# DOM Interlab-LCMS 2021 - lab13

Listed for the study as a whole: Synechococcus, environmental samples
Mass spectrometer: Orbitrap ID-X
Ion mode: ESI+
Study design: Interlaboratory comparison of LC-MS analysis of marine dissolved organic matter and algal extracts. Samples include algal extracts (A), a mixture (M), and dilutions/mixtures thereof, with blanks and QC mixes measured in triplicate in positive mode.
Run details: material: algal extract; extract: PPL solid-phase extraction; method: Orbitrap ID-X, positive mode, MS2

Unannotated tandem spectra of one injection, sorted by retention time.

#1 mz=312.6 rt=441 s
Ion m/z,I
312.6,100.0
100.2,34.9
173.5,32.1
254.5,31.2
172.3,25.0
154.3,19.3
109.2,7.8
91.1,5.5
312.6,5.4
267.2,3.8
312.5,3.6
236.4,3.3
123.2,3.1
263.4,2.9
97.2,2.9
83.2,2.8
132.1,2.8
223.4,2.8
277.0,2.7
193.8,2.5
223.8,2.4
240.1,2.4
295.7,2.4
193.1,2.3
250.0,2.2

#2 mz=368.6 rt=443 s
Ion m/z,I
103.2,100.0
173.3,54.2
161.3,21.2
327.4,18.3
237.4,11.1
173.5,9.7
328.4,6.4
87.1,5.7
115.2,4.9
101.2,4.1

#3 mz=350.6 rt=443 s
Ion m/z,I
350.6,100.0
332.6,15.9
318.5,15.6
173.5,15.5
350.5,9.0
120.2,8.9
300.5,8.9
103.2,8.4
310.4,8.1
151.2,7.3
89.1,6.7
173.3,6.1
251.4,5.7
123.2,5.5
350.6,4.9
146.1,4.6
163.3,4.5
94.1,4.0
195.1,4.0
197.9,4.0
175.8,3.8
177.1,3.7
166.0,3.3

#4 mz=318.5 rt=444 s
Ion m/z,I
318.5,100.0
318.6,66.3
286.5,22.3
173.5,10.2
160.2,8.7
205.4,8.6
258.4,5.6
161.2,2.9
300.5,2.4
290.5,2.2
162.3,2.1
242.4,2.0
99.1,1.9
318.5,1.8
123.2,1.7
265.4,1.6
308.8,1.4
155.1,1.3
112.0,1.2
66.1,1.1
77.9,1.0

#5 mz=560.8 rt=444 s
Ion m/z,I
201.3,100.0
219.4,50.4
173.5,27.1
173.5,21.9
127.2,20.6
202.4,14.4
220.4,13.9
145.2,9.3
163.2,8.5
196.8,7.4
85.1,6.6
381.6,6.4
431.1,6.3
127.2,6.3
108.9,6.2
107.8,6.1
548.8,6.1
80.1,5.8
137.5,5.7
231.8,5.4
313.7,5.4
194.1,5.3
164.3,5.3
186.4,5.3
106.2,5.2
256.5,5.2
98.9,5.0

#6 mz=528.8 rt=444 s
Ion m/z,I
303.4,100.0
257.4,28.5
528.8,20.6
304.4,18.1
285.4,17.8
258.4,9.4
173.5,8.7
374.6,7.3
466.7,7.1
346.5,6.5
146.9,5.9
146.8,5.7
146.9,5.6
376.6,5.2
262.6,5.1
74.2,5.0
146.8,5.0
464.7,4.8
363.4,4.7
90.0,4.7
447.7,4.7
179.2,4.6
120.3,4.6
313.5,4.5
187.4,4.5
74.4,4.4
73.9,4.2
200.9,4.2

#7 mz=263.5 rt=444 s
Ion m/z,I
207.3,100.0
263.5,78.4
125.2,13.5
148.2,7.2
246.4,5.9
100.2,4.3

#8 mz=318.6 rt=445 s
Ion m/z,I
318.5,100.0
318.6,44.3
286.5,25.1
173.5,9.0
160.2,6.9
300.5,5.0
287.5,5.0
161.2,4.5
278.5,4.1
258.4,4.1
205.4,3.8
72.2,3.2
277.4,3.0
291.5,2.8
99.1,2.6
93.2,2.3
307.2,2.1
219.7,1.8

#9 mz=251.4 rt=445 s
Ion m/z,I
251.4,100.0
167.2,34.7
209.3,11.5
193.3,9.1
233.3,5.8
251.5,5.2
153.2,4.2
168.2,4.1
59.1,2.8
85.1,2.5
181.3,2.5
151.2,2.3
165.3,1.9
173.5,1.8
191.3,1.7

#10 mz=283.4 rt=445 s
Ion m/z,I
265.4,100.0
223.4,70.6
99.1,56.8
205.3,51.8
247.4,49.5
101.2,40.4
173.5,16.7
95.2,14.5
163.3,14.2
137.2,14.0
283.4,13.9
81.2,12.2
109.2,12.0
93.2,11.4
165.3,11.2
109.2,10.8

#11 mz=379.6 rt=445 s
Ion m/z,I
250.3,100.0
379.6,96.9
232.3,69.5
245.4,65.9
257.4,46.7
361.5,39.8
379.6,17.1
379.6,17.0
81.1,15.3
246.4,14.5
173.5,12.8
146.9,9.0
362.5,8.4
251.3,7.8
330.8,7.3
69.1,7.1
320.9,6.6
146.9,6.5
93.9,6.5
146.8,6.5
71.2,6.3
110.6,6.2
93.3,6.1
144.9,6.0
180.0,5.9
329.9,5.5
181.0,5.2

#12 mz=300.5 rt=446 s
Ion m/z,I
265.4,100.0
223.4,72.9
283.4,63.1
247.4,44.8
205.3,35.0
99.1,33.7
101.2,18.3
167.3,15.0
137.2,13.0
149.2,9.5
187.3,9.0
165.3,8.1
173.5,7.6
214.2,6.6
300.5,6.5
107.2,5.3
183.3,5.2
237.2,5.0
196.2,4.6
191.1,4.0

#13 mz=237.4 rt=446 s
Ion m/z,I
237.4,100.0
159.3,23.5
173.5,15.6
181.3,14.7
219.4,10.9
163.2,10.4
177.3,8.4
137.2,8.2
173.1,8.0
121.2,7.9
93.2,7.7
109.2,7.5
237.4,6.7
99.1,6.3
135.2,6.1
81.2,5.8
107.2,5.5
85.1,4.1
127.1,3.1
150.1,3.0
155.1,2.7
170.1,2.5
73.9,2.3
217.3,2.2
204.0,2.0

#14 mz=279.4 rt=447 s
Ion m/z,I
279.4,100.0
219.3,50.1
279.5,11.2
173.5,9.6
149.2,5.1
261.5,5.0
201.2,2.6

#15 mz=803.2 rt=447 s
Ion m/z,I
478.8,100.0
803.2,71.5
173.5,60.1
136.2,52.0
641.0,36.6
479.8,35.2
642.0,25.5
173.6,15.4
787.0,9.8
173.5,9.6
383.6,9.1
195.0,8.8
206.6,7.3
146.9,7.1
247.2,7.1
129.5,6.6
127.5,6.1
129.0,5.9
132.8,5.8
129.3,5.7
131.5,5.5
127.1,5.3
117.9,5.1
120.5,5.1
101.2,4.8
91.7,4.8
100.9,4.4
90.6,4.1

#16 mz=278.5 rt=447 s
Ion m/z,I
278.5,100.0
219.3,56.2
260.5,31.0
278.4,18.1
246.4,6.9
278.5,5.4
214.1,4.3
149.2,3.9
201.2,3.3
173.5,2.5
170.1,2.5
237.2,2.3
232.4,2.3
178.3,2.3

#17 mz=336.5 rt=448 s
Ion m/z,I
164.2,100.0
336.6,68.3
318.5,33.0
304.5,24.5
139.2,10.7
156.2,9.8
173.5,9.0
173.5,8.1
319.6,7.5
89.1,7.5
136.2,6.3
151.2,6.0
336.6,4.8
286.5,4.7
295.3,4.4

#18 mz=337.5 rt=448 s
Ion m/z,I
164.2,100.0
337.5,91.5
233.2,34.6
337.4,15.6
337.6,14.5
337.6,14.2
173.5,13.6
215.1,12.9
337.5,8.5
139.2,8.4
256.2,7.3
305.5,7.3
165.2,7.2
205.1,5.8
187.1,5.8
156.2,5.7
251.2,5.5
319.5,5.2
136.2,4.8
109.2,4.6
320.5,4.5
85.0,4.0

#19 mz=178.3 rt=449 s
Ion m/z,I
178.3,100.0
178.3,22.7
163.3,14.2
162.3,2.9
160.3,2.6
148.2,2.3
173.5,2.1
107.2,1.1
178.3,1.1
58.1,1.0
107.6,1.0
163.0,1.0
153.0,0.9
106.1,0.8
68.9,0.8

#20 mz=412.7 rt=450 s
Ion m/z,I
147.2,100.0
173.3,59.0
103.2,38.9
412.7,30.6
173.5,19.6
281.5,13.0
412.7,12.6
165.3,11.9
205.3,10.3
87.1,7.9
115.2,7.8
412.6,7.0
263.4,4.8
237.8,4.3
261.1,4.2
151.6,4.0

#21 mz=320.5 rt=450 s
Ion m/z,I
320.5,100.0
302.5,30.6
279.4,10.4
270.5,9.5
173.5,4.3
288.5,4.2
320.5,3.5
146.2,3.1
280.4,3.1
303.5,2.9
219.3,2.8
109.2,1.4
97.2,1.3

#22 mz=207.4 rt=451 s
Ion m/z,I
85.0,100.0
126.1,24.3
144.1,21.9
103.1,16.4
89.1,10.4
167.2,9.1
121.1,7.9
166.3,7.2
57.1,5.4

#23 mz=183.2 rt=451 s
Ion m/z,I
114.1,100.0
119.1,46.8
142.1,30.5
123.2,25.7
132.1,21.2
142.1,20.8
57.0,16.8
173.5,15.6
101.1,12.2
73.0,12.1
183.4,11.3
91.0,11.0
95.2,10.0
98.1,9.6
60.0,8.8
151.2,8.8
155.1,8.8
165.3,8.4
160.1,8.2
99.1,7.1
71.1,5.2
141.0,4.5
55.0,4.1

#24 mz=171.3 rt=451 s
Ion m/z,I
171.3,100.0
72.1,85.2
89.2,64.0
55.1,25.4
83.2,21.3
149.1,5.1
57.1,3.7
130.3,3.5

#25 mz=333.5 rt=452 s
Ion m/z,I
273.4,100.0
301.4,92.0
255.4,36.6
333.5,34.7
283.4,27.2
333.5,22.4
173.5,17.7
259.4,17.0
227.3,14.8
333.5,12.5
241.3,11.7
240.3,11.3
228.3,10.7
333.6,10.1
150.2,9.8
315.5,9.2
146.9,7.7
291.3,6.4
153.9,6.0
251.3,5.8
226.1,5.8
69.0,5.7
92.9,5.4
96.0,5.3
164.2,5.1
131.9,4.8

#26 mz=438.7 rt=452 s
Ion m/z,I
438.7,100.0
173.5,25.5
221.3,14.4
212.3,14.4
438.7,9.7
149.2,7.2
438.6,6.0
256.5,5.9
206.0,5.8
294.5,5.6
120.2,5.4
80.9,5.3
80.3,4.9
277.9,4.9
73.1,4.6
113.8,4.6
69.3,4.4
105.1,4.4

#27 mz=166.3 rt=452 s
Ion m/z,I
166.3,100.0
85.0,24.4
166.3,19.0
143.1,15.6
102.1,14.8
96.1,14.4
166.3,14.0
118.2,14.0
146.9,9.3
83.2,7.5
146.9,6.9
79.3,6.9
121.2,6.7
146.8,6.6
117.6,6.4
125.2,6.1
127.6,6.1
124.8,5.9
56.7,5.8
63.6,5.7
139.4,5.7
123.2,5.4
71.1,5.3

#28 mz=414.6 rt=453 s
Ion m/z,I
414.6,100.0
352.5,33.2
147.2,31.6
303.4,23.7
397.6,19.3
103.2,17.9
369.5,12.3
414.6,9.0
380.5,8.5
257.4,8.2
379.5,7.1
183.3,6.3
397.7,5.9
414.7,5.3
285.4,5.1
209.3,4.7
173.5,4.7
304.4,4.7
146.9,4.6
146.9,4.2
273.9,3.9
336.7,3.7
386.8,3.6
87.1,3.5
95.9,3.4
64.0,3.4
111.1,3.2

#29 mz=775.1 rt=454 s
Ion m/z,I
415.6,100.0
245.4,58.9
227.4,46.3
173.5,33.5
416.6,22.3
397.6,17.3
189.3,11.5
246.4,8.3
125.2,8.1
171.3,7.6
558.6,7.3
173.5,7.1
207.3,7.1
228.4,7.0
173.6,7.0
570.2,6.9
249.5,6.6
775.2,6.5
229.0,6.4
474.6,6.4
433.7,6.3
238.7,6.2
273.1,6.2
459.9,6.2
146.8,5.7
762.8,5.7
217.9,5.6
206.8,4.7

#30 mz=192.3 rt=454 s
Ion m/z,I
192.4,100.0
128.1,89.8
192.3,68.7
151.2,47.9
100.1,33.7
146.2,31.1
105.1,20.5
118.2,15.9
123.2,12.9
141.2,10.3
169.2,10.0
87.1,8.8
108.1,8.0
136.2,6.6
110.1,5.8
82.1,5.3
123.1,5.1
192.3,4.9
192.3,4.4
69.1,4.3
173.5,3.6
